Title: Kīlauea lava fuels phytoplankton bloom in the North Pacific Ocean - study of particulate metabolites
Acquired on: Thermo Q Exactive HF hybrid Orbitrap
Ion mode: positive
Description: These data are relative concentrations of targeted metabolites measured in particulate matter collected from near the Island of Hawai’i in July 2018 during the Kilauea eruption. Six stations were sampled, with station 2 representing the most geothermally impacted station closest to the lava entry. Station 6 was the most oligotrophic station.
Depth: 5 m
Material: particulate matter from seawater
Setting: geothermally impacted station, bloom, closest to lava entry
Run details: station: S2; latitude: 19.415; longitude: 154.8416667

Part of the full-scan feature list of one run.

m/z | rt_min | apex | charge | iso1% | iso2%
312.217 | 8.89 | 1.3e5 | - | - | -
340.248 | 8.89 | 5.6e4 | - | - | -
193.974 | 8.89 | 3.9e4 | - | - | -
295.190 | 8.90 | 4.7e5 | 1 | 17 | -
269.211 | 8.90 | 4.2e4 | - | - | -
178.991 | 8.91 | 1.3e5 | - | - | -
230.248 | 8.91 | 7.7e4 | - | - | -
102.026 | 8.91 | 5.9e4 | - | - | -
95.050 | 8.91 | 1.8e5 | - | - | -
277.180 | 8.91 | 1.7e5 | 1 | 19 | -
137.060 | 8.91 | 3.9e4 | - | - | -
267.159 | 8.92 | 1.8e5 | 1 | 19 | -
155.987 | 8.93 | 7.8e4 | - | - | -
141.983 | 8.94 | 1.1e5 | - | - | -
102.092 | 8.94 | 7.3e4 | - | - | -
99.014 | 8.94 | 5.7e4 | - | - | -
115.964 | 8.94 | 4.0e4 | - | - | -
139.988 | 8.95 | 3.1e5 | - | - | -
155.991 | 8.95 | 2.0e5 | - | - | -
309.169 | 8.95 | 1.8e5 | 1 | 21 | -
244.227 | 8.95 | 4.8e4 | - | - | -
267.195 | 8.95 | 4.7e4 | - | - | -
156.991 | 8.95 | 3.6e5 | - | - | -
307.227 | 8.95 | 6.3e4 | - | - | -
123.547 | 8.95 | 4.1e4 | - | - | -
711.069 | 8.98 | 3.9e4 | - | - | -
135.097 | 8.98 | 7.7e5 | 1 | 14 | -
192.096 | 8.98 | 7.1e5 | 1 | 10 | 4
311.185 | 8.98 | 5.1e5 | 1 | 18 | 36
216.096 | 8.98 | 2.6e5 | 2 | 27 | -
359.243 | 8.98 | 2.2e5 | 1 | 21 | -
293.175 | 8.98 | 1.2e5 | - | - | -
431.185 | 8.98 | 1.2e5 | 1 | 22 | -
136.100 | 8.98 | 9.1e4 | - | - | -
236.609 | 8.98 | 6.4e4 | 2 | 46 | -
164.101 | 8.98 | 4.9e4 | - | - | -
390.158 | 8.98 | 4.6e4 | - | - | -
328.212 | 8.98 | 4.5e4 | - | - | -
355.175 | 8.98 | 4.2e4 | - | - | -
191.089 | 8.98 | 3.8e4 | - | - | -
111.020 | 8.99 | 7.9e5 | - | - | -
193.102 | 8.99 | 2.4e5 | 1 | 23 | -
94.546 | 8.99 | 2.3e5 | - | - | -
95.050 | 8.99 | 1.8e5 | - | - | -
315.188 | 8.99 | 1.4e5 | - | - | -
134.090 | 8.99 | 1.4e5 | - | - | -
231.138 | 8.99 | 1.0e5 | - | - | -
249.148 | 8.99 | 8.6e4 | - | - | -
268.179 | 8.99 | 3.9e4 | - | - | -
307.096 | 8.99 | 7.5e4 | - | - | -
169.009 | 8.99 | 6.7e4 | - | - | -
143.011 | 9.00 | 2.6e5 | - | - | -
141.983 | 9.00 | 8.6e4 | - | - | -
360.202 | 9.00 | 6.5e4 | - | - | -
188.563 | 9.01 | 1.9e5 | - | - | -
153.127 | 9.01 | 3.9e4 | - | - | -
102.026 | 9.02 | 5.7e4 | - | - | -
351.159 | 9.02 | 4.2e4 | - | - | -
196.596 | 9.02 | 3.9e4 | - | - | -
181.048 | 9.02 | 1.6e5 | - | - | -
221.077 | 9.02 | 7.6e4 | - | - | -
141.014 | 9.03 | 9.3e4 | - | - | -
95.050 | 9.04 | 1.9e5 | - | - | -
265.180 | 9.04 | 9.7e4 | - | - | -
188.563 | 9.04 | 1.7e5 | - | - | -
530.296 | 9.04 | 1.5e5 | 1 | 32 | -
141.983 | 9.04 | 9.6e4 | - | - | -
495.259 | 9.04 | 9.6e4 | 1 | 28 | -
513.270 | 9.05 | 7.9e4 | - | - | -
103.032 | 9.05 | 1.8e5 | - | - | -
158.003 | 9.06 | 5.1e5 | - | - | -
225.029 | 9.06 | 2.5e5 | - | - | -
318.281 | 9.06 | 9.8e4 | - | - | -
212.032 | 9.06 | 9.2e4 | - | - | -
222.583 | 9.06 | 8.9e4 | - | - | -
344.207 | 9.06 | 6.6e4 | - | - | -
111.538 | 9.06 | 6.4e4 | - | - | -
113.036 | 9.07 | 1.2e5 | - | - | -
273.105 | 9.07 | 9.1e4 | - | - | -
275.451 | 9.07 | 7.9e4 | - | - | -
102.092 | 9.07 | 7.7e4 | - | - | -
256.263 | 9.07 | 6.6e4 | - | - | -
112.037 | 9.07 | 4.8e4 | - | - | -
165.091 | 9.07 | 4.4e4 | - | - | -
90.009 | 9.07 | 4.3e4 | - | - | -
143.562 | 9.07 | 4.1e4 | - | - | -
157.028 | 9.07 | 2.2e5 | - | - | -
222.581 | 9.08 | 8.5e4 | - | - | -
126.005 | 9.08 | 7.6e4 | - | - | -
330.191 | 9.08 | 6.5e4 | - | - | -
99.014 | 9.08 | 5.5e4 | - | - | -
214.983 | 9.08 | 5.2e4 | - | - | -
114.017 | 9.08 | 4.1e4 | - | - | -
209.077 | 9.08 | 7.9e4 | - | - | -
299.200 | 9.08 | 4.4e4 | - | - | -
274.035 | 9.08 | 4.1e4 | - | - | -
111.541 | 9.09 | 3.9e5 | - | - | -
186.222 | 9.09 | 1.1e5 | - | - | -
102.043 | 9.09 | 4.5e4 | - | - | -
168.999 | 9.09 | 3.9e4 | - | - | -
124.041 | 9.09 | 1.2e5 | - | - | -
102.092 | 9.09 | 6.7e4 | - | - | -
103.532 | 9.09 | 5.6e4 | - | - | -
141.983 | 9.10 | 9.0e4 | - | - | -
319.154 | 9.10 | 3.9e4 | - | - | -
95.050 | 9.11 | 1.6e5 | - | - | -
188.563 | 9.11 | 1.6e5 | - | - | -
158.003 | 9.11 | 4.9e5 | - | - | -
253.107 | 9.11 | 1.8e5 | 1 | 19 | -
199.988 | 9.12 | 8.5e5 | - | - | -
235.096 | 9.12 | 1.1e5 | - | - | -
290.963 | 9.12 | 4.5e4 | - | - | -
112.520 | 9.12 | 3.8e4 | - | - | -
326.196 | 9.12 | 2.4e5 | 1 | 21 | -
331.151 | 9.12 | 8.2e4 | - | - | -
354.227 | 9.12 | 7.5e4 | - | - | -
207.102 | 9.12 | 4.2e4 | - | - | -
161.096 | 9.12 | 3.8e4 | - | - | -
140.021 | 9.13 | 4.9e5 | - | - | -
272.222 | 9.13 | 1.8e5 | 1 | 22 | -
254.211 | 9.13 | 1.4e5 | 1 | 21 | -
291.159 | 9.13 | 8.0e4 | - | - | -
99.014 | 9.13 | 5.2e4 | - | - | -
209.190 | 9.13 | 5.2e4 | - | - | -
311.185 | 9.13 | 3.9e4 | - | - | -
111.538 | 9.13 | 5.3e4 | - | - | -
312.217 | 9.13 | 4.9e4 | - | - | -
301.285 | 9.13 | 4.3e4 | - | - | -
309.170 | 9.14 | 6.3e5 | 1 | 19 | -
131.035 | 9.14 | 6.5e4 | - | - | -
133.530 | 9.14 | 4.4e4 | - | - | -
90.009 | 9.15 | 4.5e4 | - | - | -
227.200 | 9.16 | 6.7e4 | - | - | -
141.984 | 9.17 | 1.1e5 | - | - | -
90.009 | 9.18 | 4.8e4 | - | - | -
112.520 | 9.18 | 4.1e4 | - | - | -
209.077 | 9.18 | 6.1e4 | - | - | -
131.035 | 9.19 | 5.4e4 | - | - | -
111.024 | 9.19 | 5.7e4 | - | - | -
297.206 | 9.20 | 4.0e4 | - | - | -
141.983 | 9.20 | 7.5e4 | - | - | -
99.014 | 9.20 | 5.6e4 | - | - | -
440.301 | 9.20 | 5.3e4 | - | - | -
90.009 | 9.20 | 4.9e4 | - | - | -
318.300 | 9.21 | 4.1e5 | 1 | 20 | -
94.546 | 9.21 | 2.3e5 | - | - | -
104.532 | 9.21 | 5.7e4 | - | - | -
341.196 | 9.22 | 6.5e4 | - | - | -
312.217 | 9.22 | 6.3e4 | - | - | -
414.285 | 9.22 | 5.4e4 | - | - | -
267.123 | 9.22 | 3.8e4 | - | - | -
374.164 | 9.23 | 7.9e4 | - | - | -
239.128 | 9.23 | 6.0e4 | - | - | -
420.169 | 9.23 | 5.2e4 | - | - | -
390.136 | 9.23 | 4.4e4 | - | - | -
208.099 | 9.24 | 3.9e5 | 2 | 23 | -
415.190 | 9.24 | 1.7e5 | 1 | 24 | -
228.612 | 9.24 | 1.6e5 | 2 | 29 | -
288.253 | 9.24 | 6.6e4 | - | - | -
221.117 | 9.24 | 6.0e4 | - | - | -
285.133 | 9.24 | 4.3e4 | - | - | -
249.185 | 9.24 | 5.7e4 | - | - | -
102.092 | 9.25 | 6.1e4 | - | - | -
321.242 | 9.25 | 5.0e4 | - | - | -
131.035 | 9.26 | 4.8e4 | - | - | -
314.196 | 9.26 | 4.8e4 | - | - | -
109.042 | 9.26 | 8.5e4 | - | - | -
283.133 | 9.26 | 7.3e4 | - | - | -
90.009 | 9.26 | 4.6e4 | - | - | -
221.132 | 9.26 | 4.5e4 | - | - | -
103.038 | 9.28 | 9.5e4 | - | - | -
102.026 | 9.28 | 5.3e4 | - | - | -
95.050 | 9.28 | 1.6e5 | - | - | -
124.041 | 9.28 | 1.3e5 | - | - | -
222.581 | 9.29 | 6.5e4 | - | - | -
299.185 | 9.29 | 4.3e4 | - | - | -
180.990 | 9.29 | 1.2e5 | - | - | -
244.263 | 9.29 | 8.6e4 | - | - | -
169.009 | 9.29 | 5.8e4 | - | - | -
199.988 | 9.30 | 8.6e5 | - | - | -
352.248 | 9.30 | 4.7e4 | - | - | -
344.809 | 9.30 | 3.7e4 | - | - | -
123.046 | 9.31 | 2.6e5 | - | - | -
95.050 | 9.31 | 1.6e5 | - | - | -
415.211 | 9.31 | 8.4e4 | - | - | -
102.092 | 9.31 | 7.2e4 | - | - | -
287.981 | 9.31 | 4.4e4 | - | - | -
102.042 | 9.32 | 6.4e4 | - | - | -
99.014 | 9.32 | 5.8e4 | - | - | -
90.009 | 9.32 | 5.7e4 | - | - | -
432.238 | 9.32 | 3.9e4 | - | - | -
333.206 | 9.32 | 7.1e4 | - | - | -
102.043 | 9.32 | 5.8e4 | - | - | -
124.043 | 9.33 | 8.9e4 | - | - | -
131.035 | 9.33 | 5.1e4 | - | - | -
94.547 | 9.34 | 1.8e5 | - | - | -
156.991 | 9.35 | 4.1e5 | - | - | -
167.998 | 9.35 | 3.0e5 | - | - | -
95.050 | 9.35 | 1.5e5 | - | - | -
184.037 | 9.35 | 6.8e4 | - | - | -
